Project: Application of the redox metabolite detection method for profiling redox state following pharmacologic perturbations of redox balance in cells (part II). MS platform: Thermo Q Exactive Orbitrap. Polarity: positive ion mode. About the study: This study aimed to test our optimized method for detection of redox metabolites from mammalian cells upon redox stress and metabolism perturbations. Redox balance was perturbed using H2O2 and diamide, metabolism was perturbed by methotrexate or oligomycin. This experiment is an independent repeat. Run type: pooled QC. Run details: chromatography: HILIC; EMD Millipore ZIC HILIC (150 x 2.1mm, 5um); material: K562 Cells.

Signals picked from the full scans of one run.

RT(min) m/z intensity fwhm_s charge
11.32 127.039 1.0e6 13 1
11.32 243.026 9.7e5 15 1
11.32 261.036 9.4e5 13 1
11.32 207.005 5.9e5 13 -
11.32 631.169 5.2e5 11 1
11.32 278.063 4.7e5 13 -
11.32 177.050 4.2e5 13 -
11.32 408.160 3.8e5 13 1
11.32 521.066 3.1e5 11 -
11.32 287.087 2.9e5 13 -
11.32 343.053 2.6e5 13 -
11.32 543.048 2.3e5 11 -
11.32 134.045 2.1e5 15 -
11.32 587.109 1.9e5 11 -
11.32 378.186 1.7e5 13 -
11.32 402.977 1.6e5 15 -
11.32 768.031 1.5e5 11 -
11.32 199.032 1.5e5 15 -
11.32 790.012 1.4e5 13 -
11.32 158.045 1.3e5 15 -
11.32 298.052 1.3e5 13 -
11.32 538.164 9.1e4 24 -
11.32 475.203 8.7e4 13 -
11.32 241.081 6.4e4 9 -
11.32 159.040 6.2e4 9 -
11.32 483.014 5.8e4 11 -
11.32 366.069 5.3e4 11 -
11.35 449.076 9.1e5 15 1
11.35 171.138 1.5e5 248 -
11.35 431.101 1.3e5 15 -
11.35 362.118 1.2e5 13 -
11.35 373.049 9.5e4 26 -
11.35 221.149 7.3e4 11 -
11.35 490.993 6.7e4 9 -
11.35 391.181 5.9e4 11 -
11.35 145.049 5.7e4 35 -
11.35 409.183 5.3e4 13 -
11.35 576.409 5.1e4 55 -
11.35 225.196 4.9e4 9 -
11.35 611.183 4.8e4 24 -
11.39 484.276 8.6e5 17 1
11.39 617.947 2.4e5 55 -
11.39 260.052 1.1e5 13 -
11.39 204.147 1.0e5 20 -
11.39 471.058 9.3e4 17 -
11.39 391.043 8.0e4 17 -
11.39 125.090 7.9e4 200 -
11.39 169.122 5.1e4 26 -
11.39 415.210 4.7e4 9 -
11.43 187.000 9.1e5 17 -
11.43 370.073 4.4e5 13 -
11.43 140.995 3.3e5 17 -
11.43 404.025 2.9e5 20 -
11.43 243.073 2.2e5 22 -
11.43 618.198 1.8e5 26 -
11.43 705.938 1.1e5 46 -
11.43 262.139 7.4e4 24 -
11.43 351.068 7.1e4 20 -
11.43 204.026 6.9e4 17 -
11.43 250.188 6.2e4 120 -
11.43 150.027 5.4e4 87 -
11.43 265.008 5.3e4 9 -
11.43 158.081 5.2e4 59 -
11.43 350.922 5.1e4 15 -
11.46 746.097 7.4e5 17 1
11.46 442.146 7.2e5 15 1
11.46 208.982 4.7e5 17 -
11.46 290.145 2.4e5 15 -
11.46 230.964 2.0e5 20 -
11.46 295.093 1.8e5 15 -
11.46 464.128 1.4e5 15 -
11.46 768.078 1.4e5 17 -
11.46 426.007 7.5e4 15 -
11.46 177.957 7.5e4 33 -
11.46 368.063 6.5e4 24 -
11.46 265.055 6.0e4 24 -
11.46 203.142 5.7e4 13 -
11.46 261.242 5.7e4 68 -
11.46 174.128 5.2e4 135 -
11.50 263.087 1.4e5 22 -
11.50 189.179 9.0e4 72 -
11.50 291.082 7.3e4 9 -
11.50 395.122 5.6e4 11 -
11.54 304.161 3.2e5 15 -
11.54 617.822 2.0e5 41 -
11.54 706.225 1.7e5 22 -
11.54 206.055 1.4e5 44 -
11.54 336.139 1.0e5 11 -
11.54 373.552 9.9e4 13 -
11.54 276.155 9.0e4 11 -
11.54 372.065 8.5e4 92 -
11.54 238.180 6.6e4 102 -
11.54 430.861 5.7e4 20 -
11.54 383.217 5.3e4 100 -
11.54 409.182 5.0e4 39 -
11.54 300.201 4.9e4 17 -
11.57 645.130 3.2e5 17 1
11.57 323.068 1.9e5 15 2
11.57 706.082 1.9e5 24 -
11.57 181.008 1.3e5 22 -
11.57 252.992 1.1e5 22 -
11.57 380.857 8.0e4 20 -
11.57 203.006 7.0e4 39 -
11.57 372.951 6.9e4 17 -
11.57 275.934 6.5e4 31 -
11.57 240.924 6.4e4 22 -
11.57 128.070 6.2e4 124 -
11.57 705.795 5.2e4 15 -
11.57 290.268 5.0e4 120 -
11.57 452.843 4.7e4 22 -
11.61 142.948 5.9e5 31 -
11.61 262.906 2.5e5 24 -
11.61 154.044 2.4e5 248 -
11.61 706.368 1.6e5 35 -
11.61 208.169 1.2e5 233 -
11.61 191.164 1.2e5 237 -
11.61 285.199 1.1e5 102 -
11.61 464.373 7.0e4 74 -
11.61 184.181 6.6e4 155 -
11.61 382.865 6.1e4 20 -
11.61 712.078 5.7e4 17 -
11.61 300.891 5.5e4 22 -
11.61 112.050 5.1e4 13 -
11.64 339.263 1.0e6 105 1
11.64 383.399 2.3e5 104 -
11.64 192.050 1.8e5 15 -
11.64 340.080 1.6e5 15 -
11.64 251.185 8.3e4 120 -
11.64 220.133 7.0e4 111 -
11.64 131.162 6.3e4 65 -
11.64 159.149 5.0e4 9 -
11.64 354.866 5.0e4 22 -
11.64 193.143 4.9e4 48 -
11.68 467.996 2.4e5 17 -
11.68 618.449 7.9e4 22 -
11.68 212.105 7.5e4 9 -
11.68 206.158 6.4e4 17 -
11.68 489.963 6.3e4 11 -
11.68 710.363 5.4e4 11 -
11.68 178.122 4.8e4 24 -
11.72 201.984 1.9e5 15 -
11.72 617.696 1.2e5 15 -
11.72 164.930 1.0e5 31 -
11.72 72.081 5.5e4 26 -
11.75 205.154 8.2e5 17 -
11.75 146.165 7.7e5 35 1
11.75 234.077 3.0e5 44 -
11.75 212.953 1.9e5 11 -
11.75 190.971 1.9e5 11 -
11.75 166.107 5.7e4 55 -
11.75 173.103 5.1e4 13 -
11.75 171.100 4.8e4 33 -
11.77 308.081 1.0e5 17 -
11.79 635.140 9.5e5 13 1
11.79 168.989 3.8e5 13 -
11.79 158.165 2.5e5 35 -
11.79 238.037 2.3e5 13 -
11.79 657.122 1.8e5 13 -
11.79 150.979 1.6e5 13 -
11.79 309.165 1.3e5 15 -
11.79 129.138 1.1e5 28 -
11.79 476.078 5.9e4 11 -
11.83 454.096 3.2e5 13 1
11.83 619.165 1.3e5 15 -
11.83 669.078 9.6e4 13 -
11.83 164.128 8.3e4 28 -
11.83 484.116 7.1e4 15 -
11.83 612.070 7.1e4 9 -
11.83 651.106 6.0e4 11 -
11.83 749.080 5.8e4 13 -
11.86 590.089 2.8e5 15 1
11.86 618.072 2.3e5 55 -
11.86 147.113 2.0e5 15 -
11.86 259.092 1.8e5 13 -
11.86 298.187 6.6e4 13 -
11.86 466.013 6.5e4 13 -
11.90 277.102 7.1e5 15 1
11.90 618.322 1.4e5 13 -
11.90 445.034 6.9e4 24 -
11.90 724.875 5.9e4 15 -
11.90 289.139 5.0e4 44 -
11.90 143.107 4.8e4 50 -
11.94 284.196 6.6e5 104 -
11.94 604.921 3.0e5 20 1
11.94 262.050 2.9e5 31 -
11.94 620.898 1.9e5 17 -
11.94 322.076 1.4e5 11 -
11.94 626.902 1.3e5 20 -
11.94 549.969 1.2e5 17 -
11.94 428.275 1.1e5 102 -
11.94 642.880 1.0e5 9 -
11.94 544.903 9.8e4 9 -
11.94 702.897 8.5e4 15 -
11.94 761.586 8.1e4 24 -
11.94 308.090 6.5e4 14 -
11.94 125.000 5.4e4 20 -
11.94 532.384 5.0e4 26 -
11.94 129.102 4.7e4 11 -
11.94 474.378 4.6e4 33 -
11.97 563.948 3.8e5 17 1
11.97 499.002 2.4e5 17 -
11.97 97.029 1.4e5 17 -
11.97 540.933 1.2e5 17 -
11.97 97.027 1.1e5 15 -
11.97 257.153 1.1e5 52 -
11.97 358.233 8.0e4 94 -
11.97 285.183 7.9e4 20 -
11.97 319.077 6.8e4 11 -
11.97 285.069 6.3e4 11 -
12.01 245.076 7.7e5 15 1
12.01 547.971 6.7e5 17 1
12.01 523.971 3.3e5 20 1
12.01 524.955 3.0e5 15 1
12.01 968.942 2.4e5 15 -
12.01 212.091 2.1e5 13 -
12.01 522.921 2.1e5 17 -
12.01 990.918 1.8e5 13 1
12.01 405.009 1.6e5 22 -
12.01 528.924 1.2e5 11 1
12.01 183.078 1.0e5 233 -
12.01 985.969 8.1e4 9 -
12.01 172.152 8.0e4 183 -
12.01 139.018 7.0e4 65 -
12.01 212.081 7.0e4 9 -
12.01 374.062 6.4e4 70 -
12.01 155.106 6.2e4 52 -
12.01 172.097 5.9e4 113 -
12.01 271.053 4.7e4 11 -
12.04 249.071 1.0e6 13 1
12.04 444.031 5.4e5 41 -
12.04 212.084 1.7e5 31 -
12.04 422.035 1.5e5 22 -
12.04 212.087 1.5e5 33 -
12.04 288.084 1.3e5 15 -
12.04 184.065 1.2e5 26 -
12.04 199.169 1.2e5 237 -
12.04 215.094 7.1e4 35 -
12.04 138.055 6.9e4 35 -
12.04 195.087 5.2e4 24 -
12.04 208.045 5.0e4 17 -
12.04 282.221 4.7e4 31 -
12.08 528.941 3.8e5 24 1
12.08 277.031 2.6e5 20 -
12.08 322.089 2.1e5 15 -
12.08 299.013 2.1e5 20 -
12.08 212.105 1.4e5 13 -
12.08 530.033 1.1e5 22 -
12.08 337.008 4.7e4 13 -
12.12 239.138 9.6e5 523 -
12.12 259.021 8.5e5 17 1
12.12 292.981 7.4e5 11 -
12.12 338.039 4.1e5 11 -
12.12 142.938 3.2e5 15 -
12.12 176.994 3.1e5 11 -
12.12 621.938 2.8e5 13 1
12.12 314.963 2.7e5 11 -
12.12 212.043 1.9e5 15 -
12.12 137.983 1.9e5 11 -
12.12 417.969 1.5e5 20 -
12.12 637.915 1.2e5 13 -
12.12 218.974 1.0e5 13 -
12.12 184.082 9.1e4 20 -
12.12 176.961 8.9e4 13 -
12.12 642.871 8.9e4 11 -
12.12 109.028 8.9e4 11 -
12.12 648.887 8.5e4 20 -
12.12 140.995 8.2e4 11 -
12.12 304.247 7.9e4 187 -
12.12 212.081 7.3e4 13 -
12.12 724.072 7.2e4 11 -
12.12 529.986 7.0e4 26 -
12.12 190.034 6.7e4 17 -
12.12 260.001 6.5e4 13 -
12.12 133.061 6.1e4 33 -
12.12 213.015 6.1e4 13 -
12.12 90.091 5.9e4 81 -
12.12 225.071 5.6e4 9 -
12.12 258.073 5.4e4 13 -
12.12 202.997 5.1e4 11 -
12.12 177.113 4.7e4 28 -
12.15 386.060 3.6e5 11 -
12.15 243.026 3.4e5 15 -
12.15 225.015 2.4e5 13 -
12.15 264.071 1.9e5 11 -
12.15 127.039 1.8e5 20 -
12.15 279.158 1.8e5 526 -
12.15 129.018 1.7e5 9 -
12.15 262.887 1.6e5 13 -
12.15 723.928 1.2e5 11 -
12.15 152.056 1.2e5 17 -
12.15 207.005 8.6e4 15 -
12.15 257.932 8.0e4 9 -
12.15 340.019 7.9e4 24 -
12.15 400.969 6.8e4 30 -
12.15 426.990 5.7e4 13 -
12.15 309.128 5.6e4 13 -
12.15 185.070 5.3e4 9 -
12.15 141.018 5.2e4 15 -
12.15 292.941 5.0e4 9 -
12.15 252.063 4.8e4 9 -
12.19 193.034 3.4e5 13 -
12.19 175.024 2.5e5 13 -
12.19 139.002 2.4e5 13 -
12.19 147.029 2.1e5 13 -
12.19 824.970 1.9e5 20 -
12.19 846.949 1.6e5 13 -
12.19 378.959 7.9e4 11 -
12.19 868.929 7.8e4 15 -
12.19 340.062 7.6e4 17 -
12.19 320.061 7.4e4 11 -
12.19 111.008 7.1e4 9 -
12.19 384.077 5.8e4 9 -
12.19 632.977 5.1e4 9 -
12.23 238.092 4.3e5 15 -
12.23 482.934 1.8e5 15 -
12.23 364.202 1.5e5 15 2
12.23 680.998 1.0e5 15 -
12.23 724.961 6.1e4 15 -
12.26 256.030 1.8e5 24 -
12.26 702.980 1.3e5 20 -
12.26 297.056 1.2e5 17 -
12.26 416.985 6.9e4 22 -
12.26 967.958 5.1e4 9 -
12.26 169.122 5.0e4 54 -
12.30 828.256 3.6e5 52 -
12.30 709.647 3.1e5 41 1
12.30 845.966 1.0e5 15 -
12.30 230.990 5.8e4 15 -
12.30 272.007 5.0e4 9 -
12.30 141.091 4.9e4 43 -
12.30 300.201 4.8e4 24 -
12.30 409.183 4.8e4 15 -
12.34 621.443 6.2e5 41 -
12.34 621.693 2.6e5 44 -
12.34 828.423 2.3e5 43 -
12.34 464.081 1.7e5 13 -
12.34 823.986 1.2e5 15 -
12.34 212.106 9.2e4 13 -
12.34 112.050 8.0e4 33 -
12.34 372.035 4.9e4 11 -
12.37 505.960 5.2e5 22 -
12.37 606.084 4.6e5 17 1
12.37 505.974 4.2e5 20 -
12.37 827.754 1.6e5 17 3
12.37 603.938 8.6e4 20 -
12.37 625.921 6.9e4 13 -
12.37 522.987 5.6e4 17 -
12.37 546.987 5.6e4 11 -
12.37 169.133 5.5e4 94 -
12.37 445.035 5.4e4 9 -
12.37 365.206 5.3e4 70 -
12.37 131.053 4.6e4 24 -
12.41 710.077 1.0e6 50 -
12.41 709.790 7.8e5 35 -
12.41 710.220 6.4e5 48 -
12.41 710.506 2.3e5 39 -
12.41 621.067 1.9e5 37 -
12.41 521.938 1.5e5 22 -
12.41 621.819 1.4e5 26 -
12.41 628.065 1.0e5 11 -
12.41 618.198 8.3e4 11 -
12.41 527.941 5.5e4 9 -
12.41 163.108 5.3e4 13 -
12.41 74.060 4.7e4 28 -
12.41 100.039 4.7e4 9 -
12.44 621.318 6.1e5 44 -
12.44 306.092 3.0e5 15 -
12.44 827.921 2.5e5 46 -
12.44 353.003 1.5e5 33 -
12.44 157.170 1.2e5 63 -
12.44 404.025 9.6e4 26 -
12.44 617.064 8.4e4 15 -
12.44 705.937 6.9e4 9 -
12.48 369.249 9.7e5 22 1
12.48 710.363 5.1e5 35 -
12.48 621.568 4.5e5 44 -
12.48 185.128 1.8e5 24 -
12.48 616.081 1.6e5 15 -
12.48 191.139 1.5e5 20 -
12.48 495.075 1.4e5 20 -
12.48 527.957 1.1e5 30 -
12.48 371.013 1.0e5 30 -
12.48 151.112 7.1e4 179 -
12.48 710.792 6.9e4 15 -
12.48 172.133 6.2e4 135 -
12.48 619.914 6.2e4 15 -
12.48 131.162 6.1e4 61 -
12.48 638.061 5.6e4 11 -
12.48 384.402 5.6e4 15 -
12.48 517.057 5.3e4 11 -
12.48 149.060 5.1e4 15 -
12.48 127.061 4.7e4 46 -
12.52 155.079 3.0e5 20 -
12.52 344.184 2.9e5 15 1
12.52 70.065 2.8e5 22 -
12.52 177.061 1.1e5 15 -
12.52 328.074 9.7e4 13 -
12.52 203.183 8.7e4 157 -
12.55 621.192 3.8e5 44 -
12.55 392.995 7.9e4 28 -
